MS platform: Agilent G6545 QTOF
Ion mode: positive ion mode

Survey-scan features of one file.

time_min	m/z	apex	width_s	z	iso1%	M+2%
7.71	179.036	4.4e3	11	-	-	-
7.71	293.211	2.9e3	8	-	-	-
7.72	320.256	3.5e3	7	-	-	-
7.75	239.665	4.5e3	3	2	37	-
7.76	428.374	3.1e3	8	1	41	-
7.77	476.275	1.1e4	4	1	24	-
7.77	313.274	3.6e3	4	1	32	-
7.80	409.379	1.7e4	3	1	25	-
7.80	409.414	1.0e4	4	1	32	-
7.80	214.217	8.9e3	7	1	19	-
7.81	518.322	9.5e3	4	1	29	9
7.81	355.368	7.6e3	4	1	29	-
7.81	416.373	4.1e3	5	1	23	-
7.82	104.107	1.1e4	4	1	10	-
7.85	385.379	1.2e4	4	1	25	-
7.86	324.326	1.0e4	4	1	21	-
7.86	480.308	6.8e3	4	1	28	-
7.86	343.132	4.4e3	11	1	25	-
7.87	533.207	1.3e4	4	1	36	11
7.87	511.224	1.2e4	4	1	33	-
7.87	314.342	5.7e3	4	1	29	-
7.87	574.804	4.5e3	4	2	67	-
7.88	569.277	8.5e3	3	1	34	10
7.88	291.179	5.0e3	6	-	-	-
7.88	425.374	3.0e3	4	-	-	-
7.89	459.356	8.2e3	4	1	30	-
7.89	403.135	3.6e3	7	-	-	-
7.89	403.187	3.4e3	6	1	33	-
7.90	311.127	1.2e4	8	1	14	5
7.90	362.161	4.1e3	5	1	25	-
7.90	346.136	3.7e3	7	-	-	-
7.90	522.355	1.9e4	4	1	28	6
7.90	358.980	1.1e4	4	1	16	59
7.91	270.316	1.7e4	4	1	22	-
7.91	289.154	1.2e4	7	1	15	-
7.91	349.233	5.1e3	6	-	-	-
7.91	356.353	3.2e3	5	1	28	-
7.91	556.370	2.7e3	7	-	-	-
7.92	267.172	1.2e4	6	1	18	-
7.92	325.226	4.9e3	8	-	-	-
7.92	405.136	4.4e3	7	1	22	-
7.92	327.233	3.9e3	5	1	35	-
7.93	104.959	6.1e3	174	-	-	-
7.93	133.960	5.4e3	172	-	-	-
7.96	300.233	3.7e3	4	1	31	-
7.97	499.318	1.9e4	3	1	33	13
7.98	318.241	3.9e3	8	-	-	-
8.00	452.371	5.1e3	7	1	31	-
8.00	440.220	6.0e3	4	1	28	-
8.01	453.215	1.1e4	5	1	30	9
8.01	395.162	8.5e3	4	1	25	-
8.01	239.090	5.0e3	93	-	-	-
8.01	130.159	4.9e3	178	-	-	-
8.03	235.169	2.8e3	4	-	-	-
8.04	286.311	6.7e3	5	1	27	-
8.04	284.332	3.4e3	5	1	25	-
8.05	360.363	7.4e3	3	1	29	-
8.06	228.233	6.4e3	7	1	17	-
8.06	311.295	2.9e3	4	1	35	-
8.07	528.411	3.0e3	6	1	29	-
8.08	618.428	1.9e4	4	1	47	12
8.08	269.209	1.3e4	4	1	15	-
8.08	308.280	6.8e3	4	1	17	-
8.08	336.311	6.7e3	5	1	30	-
8.08	247.227	2.8e3	4	-	-	-
8.09	291.253	6.3e3	4	1	23	-
8.09	484.384	3.3e3	5	1	41	-
8.10	357.262	6.3e3	6	-	-	-
8.10	401.288	5.5e3	5	1	27	-
8.10	445.314	3.8e3	5	1	20	-
8.10	440.358	3.3e3	5	1	36	-
8.10	352.306	3.2e3	5	-	-	-
8.10	664.280	1.2e4	4	1	38	9
8.10	619.222	1.1e4	4	1	40	8
8.10	657.178	7.2e3	4	1	34	16
8.10	969.541	6.1e3	4	1	60	22
8.10	636.248	5.6e3	3	1	35	-
8.10	991.523	3.8e3	4	1	50	19
8.11	394.330	3.0e3	4	1	29	110
8.13	539.396	4.9e3	4	1	45	-
8.13	516.320	2.9e3	4	-	-	-
8.14	568.456	3.1e3	4	1	49	27
8.14	511.365	2.8e3	4	1	39	-
8.16	463.246	9.1e3	5	1	26	-
8.16	521.299	8.2e3	4	1	30	-
8.16	508.304	6.3e3	5	1	29	-
8.19	351.251	6.0e3	6	-	-	-
8.19	374.326	3.7e3	5	-	-	-
8.19	346.296	3.7e3	5	1	24	-
8.19	380.333	3.2e3	4	1	32	-
8.20	664.462	4.9e3	4	1	38	-
8.20	357.189	3.9e3	6	1	21	-
8.22	620.436	7.3e3	5	1	33	-
8.23	121.967	4.0e3	153	-	-	-
8.24	576.411	9.0e3	4	1	40	-
8.24	537.339	4.7e3	4	1	32	-
8.24	581.367	3.8e3	4	1	40	-
8.24	387.199	3.9e3	7	-	-	-
8.25	532.384	8.0e3	4	1	34	10
8.25	733.279	5.6e3	3	1	30	-
